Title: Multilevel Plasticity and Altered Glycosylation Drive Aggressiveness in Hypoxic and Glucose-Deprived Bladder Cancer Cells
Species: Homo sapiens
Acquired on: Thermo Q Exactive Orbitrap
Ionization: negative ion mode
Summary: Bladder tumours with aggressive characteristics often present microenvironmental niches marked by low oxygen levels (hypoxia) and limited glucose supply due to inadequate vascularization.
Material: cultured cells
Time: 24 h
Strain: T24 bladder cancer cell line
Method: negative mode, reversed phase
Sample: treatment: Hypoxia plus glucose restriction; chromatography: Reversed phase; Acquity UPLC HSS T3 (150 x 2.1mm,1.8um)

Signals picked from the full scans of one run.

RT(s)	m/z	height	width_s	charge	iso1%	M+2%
281	275.907	2.7e5	300	-	-	-
281	339.840	1.1e5	295	-	-	-
281	192.910	6.6e4	33	-	-	-
281	392.849	5.8e4	38	-	-	-
283	386.843	5.0e5	266	-	-	-
283	258.917	4.2e5	313	-	-	-
283	237.077	1.1e5	5	-	-	-
283	518.834	9.5e4	166	-	-	-
283	272.960	7.2e4	21	-	-	-
284	174.948	1.4e5	161	-	-	-
284	100.953	1.1e5	269	-	-	-
284	252.904	1.0e5	161	-	-	-
284	150.915	9.2e4	107	-	-	-
284	159.066	7.1e4	38	-	-	-
284	296.949	5.3e4	16	-	-	-
285	318.892	1.9e5	248	-	-	-
285	358.974	7.9e4	65	-	-	-
285	538.749	6.9e4	30	-	-	-
285	180.862	5.8e4	12	-	-	-
287	176.961	1.6e5	39	-	-	-
287	292.892	1.3e5	131	-	-	-
287	214.891	1.1e5	10	-	-	-
287	438.823	9.5e4	51	-	-	-
287	187.942	9.2e4	61	-	-	-
287	198.908	8.9e4	90	-	-	-
287	322.918	8.5e4	42	-	-	-
287	75.008	5.8e4	16	-	-	-
288	327.849	2.5e5	203	-	-	-
288	385.846	2.2e5	256	-	-	-
288	384.848	9.9e4	156	-	-	-
288	313.822	6.8e4	18	-	-	-
289	359.995	1.4e5	8	-	-	-
289	440.817	1.4e5	262	-	-	-
289	357.827	1.1e5	241	-	-	-
289	80.974	7.4e4	25	-	-	-
289	186.874	6.8e4	59	-	-	-
289	486.790	5.9e4	14	-	-	-
291	229.145	4.1e5	8	-	-	-
291	222.864	7.5e4	14	-	-	-
291	152.895	6.0e4	8	-	-	-
291	407.793	5.5e4	25	-	-	-
291	246.966	5.5e4	14	-	-	-
292	316.816	8.5e4	38	-	-	-
292	337.893	7.8e4	21	-	-	-
292	311.859	7.0e4	10	-	-	-
293	776.548	8.4e4	12	-	-	-
293	310.932	7.6e4	30	-	-	-
293	427.319	7.5e4	9	-	-	-
293	338.842	7.3e4	18	-	-	-
293	309.868	5.9e4	10	-	-	-
295	397.027	1.1e5	7	-	-	-
295	360.841	9.6e4	183	-	-	-
295	317.803	5.7e4	14	-	-	-
296	256.193	3.3e5	7	-	-	-
296	290.935	1.1e5	192	-	-	-
296	182.905	5.4e4	9	-	-	-
297	139.006	7.9e4	5	-	-	-
297	328.837	6.9e4	51	-	-	-
298	75.008	7.9e4	8	-	-	-
298	305.911	7.7e4	46	-	-	-
298	214.796	6.6e4	21	-	-	-
300	197.020	1.5e5	8	-	-	-
300	174.894	9.0e4	86	-	-	-
300	387.843	8.0e4	72	-	-	-
300	187.792	6.6e4	21	-	-	-
300	101.924	6.1e4	18	-	-	-
300	218.970	5.9e4	11	-	-	-
301	308.899	1.4e5	199	-	-	-
301	224.980	1.2e5	10	-	-	-
301	127.112	1.0e5	7	-	-	-
301	305.919	9.7e4	94	-	-	-
301	115.076	6.7e4	29	-	-	-
302	214.891	1.2e5	17	-	-	-
302	408.790	1.1e5	198	-	-	-
302	329.846	1.0e5	103	-	-	-
302	248.016	8.4e4	5	-	-	-
302	283.876	8.0e4	67	-	-	-
302	148.942	7.8e4	98	-	-	-
302	122.032	7.6e4	162	-	-	-
304	307.868	5.6e5	270	-	-	-
304	225.927	5.1e5	108	-	-	-
304	276.915	4.6e5	272	-	-	-
304	139.112	2.2e5	8	-	-	-
304	215.165	1.2e5	24	-	-	-
304	387.860	1.0e5	133	-	-	-
304	103.039	7.0e4	20	-	-	-
305	465.821	2.1e5	186	-	-	-
305	354.892	2.0e5	256	-	-	-
305	324.865	1.3e5	158	-	-	-
305	213.150	1.1e5	8	-	-	-
305	367.014	1.0e5	7	-	-	-
305	175.017	8.4e4	178	-	-	-
305	195.939	7.3e4	56	-	-	-
306	184.876	2.1e5	333	-	-	-
306	179.071	1.4e5	8	-	-	-
306	226.945	7.7e4	39	-	-	-
306	351.041	7.6e4	5	-	-	-
306	299.836	7.1e4	59	-	-	-
308	312.856	2.8e5	206	-	-	-
308	308.886	8.1e4	21	-	-	-
